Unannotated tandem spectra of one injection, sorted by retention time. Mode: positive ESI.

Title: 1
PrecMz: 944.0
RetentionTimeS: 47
msms:
- mz: 944.0
  intensity: 100
- mz: 665.8
  intensity: 16
- mz: 463.5
  intensity: 12
- mz: 494.7
  intensity: 11
- mz: 638.7
  intensity: 11
- mz: 774.7
  intensity: 8
- mz: 922.7
  intensity: 8

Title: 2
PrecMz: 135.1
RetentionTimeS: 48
msms:
- mz: 135.1
  intensity: 100
- mz: 78.0
  intensity: 45
- mz: 135.0
  intensity: 33

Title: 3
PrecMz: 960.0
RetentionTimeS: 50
msms:
- mz: 960.0
  intensity: 100
- mz: 959.9
  intensity: 22
- mz: 948.9
  intensity: 21
- mz: 159.0
  intensity: 21
- mz: 826.0
  intensity: 19
- mz: 268.9
  intensity: 19
- mz: 643.4
  intensity: 19
- mz: 758.5
  intensity: 18
- mz: 784.2
  intensity: 17
- mz: 831.9
  intensity: 17

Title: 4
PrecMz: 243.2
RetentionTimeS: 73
msms:
- mz: 243.2
  intensity: 100
- mz: 209.1
  intensity: 46
- mz: 201.9
  intensity: 43
- mz: 78.2
  intensity: 31
- mz: 78.8
  intensity: 27
- mz: 106.1
  intensity: 23
- mz: 136.0
  intensity: 13
- mz: 217.4
  intensity: 5

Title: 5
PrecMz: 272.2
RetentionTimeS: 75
msms:
- mz: 211.2
  intensity: 100
- mz: 181.1
  intensity: 77
- mz: 229.2
  intensity: 73
- mz: 163.1
  intensity: 61
- mz: 212.0
  intensity: 61
- mz: 270.1
  intensity: 50
- mz: 235.2
  intensity: 42
- mz: 183.0
  intensity: 19
- mz: 256.2
  intensity: 9
- mz: 115.5
  intensity: 8

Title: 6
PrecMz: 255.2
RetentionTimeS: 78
msms:
- mz: 219.2
  intensity: 100
- mz: 157.6
  intensity: 65
- mz: 237.2
  intensity: 53
- mz: 231.1
  intensity: 50
- mz: 111.1
  intensity: 49
- mz: 137.1
  intensity: 49
- mz: 93.1
  intensity: 48
- mz: 98.1
  intensity: 48
- mz: 129.1
  intensity: 45
- mz: 203.0
  intensity: 45

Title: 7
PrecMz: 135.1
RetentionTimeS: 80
msms:
- mz: 135.0
  intensity: 100
- mz: 103.5
  intensity: 44
- mz: 134.8
  intensity: 41
- mz: 119.0
  intensity: 39
- mz: 75.1
  intensity: 34
- mz: 76.6
  intensity: 17
- mz: 121.6
  intensity: 5
- mz: 117.4
  intensity: 4

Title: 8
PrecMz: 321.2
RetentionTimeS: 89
msms:
- mz: 299.1
  intensity: 100
- mz: 281.1
  intensity: 47
- mz: 261.2
  intensity: 46
- mz: 321.2
  intensity: 39
- mz: 80.9
  intensity: 38
- mz: 156.4
  intensity: 7
- mz: 302.4
  intensity: 5

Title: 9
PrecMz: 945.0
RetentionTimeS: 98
msms:
- mz: 945.0
  intensity: 100
- mz: 189.1
  intensity: 28
- mz: 430.8
  intensity: 27
- mz: 928.3
  intensity: 24
- mz: 691.9
  intensity: 23
- mz: 900.3
  intensity: 23
- mz: 541.7
  intensity: 20
- mz: 903.8
  intensity: 20
- mz: 819.2
  intensity: 19
- mz: 945.1
  intensity: 19

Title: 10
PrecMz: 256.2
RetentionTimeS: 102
msms:
- mz: 217.1
  intensity: 100
- mz: 238.2
  intensity: 90
- mz: 216.9
  intensity: 84
- mz: 149.1
  intensity: 80
- mz: 170.0
  intensity: 80
- mz: 234.9
  intensity: 75
- mz: 139.2
  intensity: 73
- mz: 94.1
  intensity: 71
- mz: 101.8
  intensity: 67
- mz: 237.2
  intensity: 67

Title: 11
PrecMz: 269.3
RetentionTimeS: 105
msms:
- mz: 229.2
  intensity: 100
- mz: 116.0
  intensity: 48
- mz: 259.0
  intensity: 48
- mz: 229.0
  intensity: 45
- mz: 211.2
  intensity: 44
- mz: 223.0
  intensity: 43
- mz: 165.1
  intensity: 39
- mz: 238.2
  intensity: 37
- mz: 251.2
  intensity: 31
- mz: 211.2
  intensity: 19

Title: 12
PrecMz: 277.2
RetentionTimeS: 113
msms:
- mz: 239.9
  intensity: 100
- mz: 200.6
  intensity: 93
- mz: 217.1
  intensity: 89
- mz: 235.9
  intensity: 79
- mz: 277.2
  intensity: 75
- mz: 257.2
  intensity: 73
- mz: 236.0
  intensity: 71
- mz: 219.2
  intensity: 68
- mz: 194.9
  intensity: 64
- mz: 277.1
  intensity: 62

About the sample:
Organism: Homo sapiens
MS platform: maXis
Preparation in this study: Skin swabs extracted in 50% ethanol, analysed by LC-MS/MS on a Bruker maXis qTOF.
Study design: Skin swab samples were collected from 17 facial spots of one volunteer every day for 10 days to map the skin surface chemistry over time. Beauty products used by the subject were also analysed to relate skin molecules to product exposure.
Time: day 10
Material: facial skin swab
Dataset: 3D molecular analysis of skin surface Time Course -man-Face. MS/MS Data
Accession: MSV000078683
